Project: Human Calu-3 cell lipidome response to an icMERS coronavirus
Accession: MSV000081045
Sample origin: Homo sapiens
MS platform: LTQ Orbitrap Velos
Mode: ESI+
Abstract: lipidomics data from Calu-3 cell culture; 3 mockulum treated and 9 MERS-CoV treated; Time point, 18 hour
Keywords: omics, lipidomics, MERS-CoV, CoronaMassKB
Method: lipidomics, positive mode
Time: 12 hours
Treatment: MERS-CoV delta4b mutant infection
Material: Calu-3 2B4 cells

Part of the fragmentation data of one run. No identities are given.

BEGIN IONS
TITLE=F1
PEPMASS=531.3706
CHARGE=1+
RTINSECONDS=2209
514.492 19
513.378 100
504.534 6
501.226 15
496.421 27
495.473 17
488.399 26
487.405 10
485.658 7
475.468 12
473.339 30
471.409 15
455.803 5
447.080 8
446.327 31
443.424 8
414.055 6
408.225 6
356.441 9
355.295 6
329.323 14
319.270 8
308.025 7
304.118 13
238.103 11
221.097 6
209.184 6
147.048 6
END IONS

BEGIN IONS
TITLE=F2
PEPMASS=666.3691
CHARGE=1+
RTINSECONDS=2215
621.310 100
565.248 11
509.186 45
453.123 12
433.154 10
397.060 1
377.091 1
335.177 9
279.115 10
271.206 7
243.174 1
223.052 7
215.143 4
213.164 2
159.081 1
END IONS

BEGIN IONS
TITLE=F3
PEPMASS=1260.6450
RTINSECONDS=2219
1218.341 3
1214.234 5
1206.949 11
950.892 100
911.393 2
880.763 14
759.651 5
END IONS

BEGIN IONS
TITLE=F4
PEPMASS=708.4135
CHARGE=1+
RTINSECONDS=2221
691.583 17
690.660 10
689.843 9
686.029 2
676.611 2
672.490 4
664.662 2
660.680 2
659.685 4
653.128 2
649.583 4
648.666 7
647.735 5
637.781 2
623.652 4
622.506 8
621.350 100
609.751 3
579.449 2
507.554 2
468.277 2
447.401 2
391.767 2
390.208 5
353.423 4
308.300 2
185.030 4
183.999 37
END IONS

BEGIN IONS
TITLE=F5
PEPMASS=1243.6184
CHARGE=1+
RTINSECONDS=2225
1214.000 1
1208.893 1
1156.613 1
1134.632 2
623.375 55
622.351 100
621.337 46
565.272 1
511.184 2
510.195 4
509.263 4
453.124 2
END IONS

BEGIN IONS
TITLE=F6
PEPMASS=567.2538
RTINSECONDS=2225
567.254 67
511.191 100
510.190 28
509.183 4
455.129 30
454.126 17
453.126 3
399.070 5
378.095 11
377.091 9
337.183 16
336.180 14
335.177 10
281.120 17
280.118 25
279.114 17
273.213 16
272.209 18
271.206 16
225.057 7
224.055 15
223.052 17
217.150 8
216.147 13
215.143 12
193.041 3
160.083 4
159.080 7
END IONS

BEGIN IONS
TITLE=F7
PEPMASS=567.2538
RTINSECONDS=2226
511.184 100
510.251 26
509.197 2
455.100 4
454.095 3
337.232 7
336.152 6
335.131 3
281.057 2
280.051 2
279.059 2
273.228 4
272.138 4
271.120 2
243.145 1
242.136 1
241.253 1
217.047 1
216.142 1
215.061 2
END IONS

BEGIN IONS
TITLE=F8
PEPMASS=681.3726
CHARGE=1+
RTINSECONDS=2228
663.654 7
649.823 1
645.612 1
639.423 3
625.433 1
622.371 40
621.385 100
614.607 2
608.470 2
602.724 1
597.301 3
596.260 1
591.574 4
585.081 2
549.374 1
517.102 1
479.214 1
418.392 2
383.325 2
289.262 2
245.138 1
184.050 5
END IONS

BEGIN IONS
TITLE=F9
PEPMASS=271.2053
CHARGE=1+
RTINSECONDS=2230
253.178 2
243.251 4
215.941 2
215.104 100
213.227 3
201.140 2
197.139 2
173.081 3
159.009 36
131.082 1
121.102 9
END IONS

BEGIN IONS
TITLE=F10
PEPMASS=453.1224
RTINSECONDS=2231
397.049 100
297.087 2
279.086 7
241.027 3
223.025 27
END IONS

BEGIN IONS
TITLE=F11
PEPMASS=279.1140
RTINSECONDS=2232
262.196 1
261.154 5
239.022 1
225.040 3
223.933 1
222.998 100
221.125 4
215.097 35
213.093 3
205.054 15
197.051 3
192.991 6
187.048 8
159.059 3
148.927 3
END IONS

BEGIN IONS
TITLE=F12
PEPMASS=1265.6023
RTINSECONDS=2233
646.037 1
645.355 66
644.378 100
643.347 62
END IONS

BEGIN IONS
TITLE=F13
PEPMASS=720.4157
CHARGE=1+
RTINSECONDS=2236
621.310 10
509.186 2
184.073 13
100.112 100
END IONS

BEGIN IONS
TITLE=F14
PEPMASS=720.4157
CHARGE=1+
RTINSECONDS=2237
703.794 1
702.848 4
685.609 1
660.489 3
622.639 3
621.424 100
605.766 3
364.393 3
184.090 15
END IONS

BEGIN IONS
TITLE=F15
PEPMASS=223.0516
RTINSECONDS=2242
209.007 2
206.962 6
205.963 3
205.018 100
197.083 3
195.052 3
193.100 1
187.056 6
183.031 15
181.954 1
181.027 1
177.096 6
167.099 1
166.072 1
165.066 4
163.151 5
158.987 33
157.087 4
153.192 2
149.106 2
143.078 8
141.145 7
127.035 1
126.134 1
122.941 1
95.992 1
END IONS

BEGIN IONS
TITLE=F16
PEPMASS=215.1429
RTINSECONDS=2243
198.218 1
197.170 13
187.095 16
180.137 2
173.172 6
159.912 2
159.049 100
158.199 2
157.076 3
145.058 1
END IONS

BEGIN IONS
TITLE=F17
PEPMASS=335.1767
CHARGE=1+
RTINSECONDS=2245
317.239 5
305.186 3
295.232 2
291.238 1
283.217 3
281.137 9
279.708 8
279.092 100
277.227 10
271.207 31
269.233 2
261.307 1
253.217 3
249.104 2
243.169 44
231.120 1
223.064 22
215.141 9
213.149 5
205.102 4
197.183 1
193.113 3
159.162 2
123.069 1
END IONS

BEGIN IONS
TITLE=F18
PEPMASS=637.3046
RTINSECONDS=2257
637.305 30
581.242 100
525.180 23
393.086 7
337.025 1
END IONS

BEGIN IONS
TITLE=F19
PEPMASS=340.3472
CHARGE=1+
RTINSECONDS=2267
323.370 100
322.382 6
305.336 43
303.374 3
284.318 4
256.297 4
255.261 2
228.289 2
227.266 2
221.226 1
214.216 1
213.262 1
199.213 2
186.218 1
185.136 1
170.119 1
157.150 2
150.056 1
142.164 1
139.124 1
137.097 1
112.133 1
111.021 2
109.081 1
95.044 1
END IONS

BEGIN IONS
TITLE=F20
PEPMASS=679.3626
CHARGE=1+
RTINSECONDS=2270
662.447 60
661.561 100
650.640 8
640.531 16
637.592 9
634.352 13
623.349 15
621.365 17
619.255 21
606.687 8
597.307 7
594.312 24
561.641 13
549.347 15
537.509 9
533.419 8
510.013 8
509.128 8
481.381 7
457.071 21
451.350 9
441.442 7
383.182 8
354.109 9
318.113 8
308.321 10
278.765 14
269.118 13
END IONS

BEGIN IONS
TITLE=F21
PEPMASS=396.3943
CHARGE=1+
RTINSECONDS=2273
396.394 100
379.438 56
378.392 97
373.355 4
368.438 26
365.165 5
361.374 8
360.335 11
355.200 11
340.339 12
339.160 7
337.299 8
336.692 11
334.371 11
330.403 7
321.109 5
311.990 14
311.017 14
294.242 5
283.330 8
255.226 4
241.170 7
237.064 9
233.158 7
223.031 56
194.089 6
172.096 6
165.052 7
END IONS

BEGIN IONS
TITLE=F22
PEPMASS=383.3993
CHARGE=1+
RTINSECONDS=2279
365.357 16
341.809 12
327.079 23
285.335 100
284.330 15
128.954 15
99.044 11
END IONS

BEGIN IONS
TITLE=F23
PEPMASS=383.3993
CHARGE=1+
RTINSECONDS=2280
366.386 34
365.354 100
355.386 11
340.161 5
339.287 9
337.368 12
327.383 7
326.279 12
324.317 7
321.394 5
299.287 17
297.232 5
295.303 13
285.931 12
285.322 75
282.723 9
271.333 6
267.141 10
258.193 4
253.253 10
242.134 5
215.205 8
205.083 8
203.984 6
157.113 5
155.982 6
124.068 4
123.084 12
END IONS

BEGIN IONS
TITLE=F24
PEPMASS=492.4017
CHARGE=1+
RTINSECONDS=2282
484.070 3
475.438 4
474.546 8
448.223 1
447.421 4
433.065 1
432.248 2
292.283 5
271.295 9
270.237 100
223.170 1
END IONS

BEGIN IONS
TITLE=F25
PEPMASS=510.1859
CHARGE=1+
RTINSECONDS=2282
486.874 1
454.125 4
398.069 3
348.396 2
280.118 2
259.289 1
241.063 1
240.855 1
239.076 71
238.080 32
237.079 100
224.055 13
223.052 18
182.923 1
175.014 2
171.132 2
167.049 1
165.844 1
128.954 3
108.946 1
100.987 1
END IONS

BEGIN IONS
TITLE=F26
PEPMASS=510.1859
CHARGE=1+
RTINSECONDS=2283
493.468 4
492.412 4
491.679 3
474.401 1
461.141 100
460.097 4
454.223 13
453.211 3
450.386 1
425.963 1
425.086 1
313.169 1
239.034 14
238.058 7
237.027 19
224.075 2
223.017 2
END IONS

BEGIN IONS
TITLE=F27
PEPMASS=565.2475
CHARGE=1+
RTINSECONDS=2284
548.681 2
547.484 23
546.540 4
533.690 2
529.799 1
527.281 1
521.745 2
509.865 3
509.159 100
507.414 2
506.344 2
505.417 2
504.545 3
483.442 1
481.035 3
480.048 2
477.310 1
452.998 7
442.725 1
419.414 1
377.247 3
371.083 1
335.104 13
279.080 3
271.110 8
243.139 1
241.141 4
215.116 3
END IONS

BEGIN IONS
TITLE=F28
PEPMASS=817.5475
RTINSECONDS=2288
817.553 4
800.670 2
799.473 3
773.938 1
688.474 20
687.758 5
632.324 100
630.956 2
630.100 1
576.282 72
507.380 1
481.370 6
479.247 14
470.331 1
459.253 5
457.284 2
219.086 9
END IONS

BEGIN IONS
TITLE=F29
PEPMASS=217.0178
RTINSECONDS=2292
209.117 2
200.069 16
199.060 81
189.059 1
188.156 3
176.026 6
175.090 6
173.840 8
173.075 91
158.029 6
157.027 100
155.015 90
147.056 11
137.088 2
135.174 2
130.019 6
128.999 15
127.148 2
117.024 2
115.155 4
111.114 11
99.009 4
94.956 1
END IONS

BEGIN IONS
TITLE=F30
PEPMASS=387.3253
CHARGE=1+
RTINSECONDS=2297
370.402 13
369.266 10
360.946 1
352.343 2
351.224 1
331.269 2
329.267 2
327.070 3
303.209 1
289.329 1
271.300 1
255.137 2
243.224 1
233.175 1
219.157 11
217.180 1
202.067 8
201.106 100
173.024 7
95.103 1
END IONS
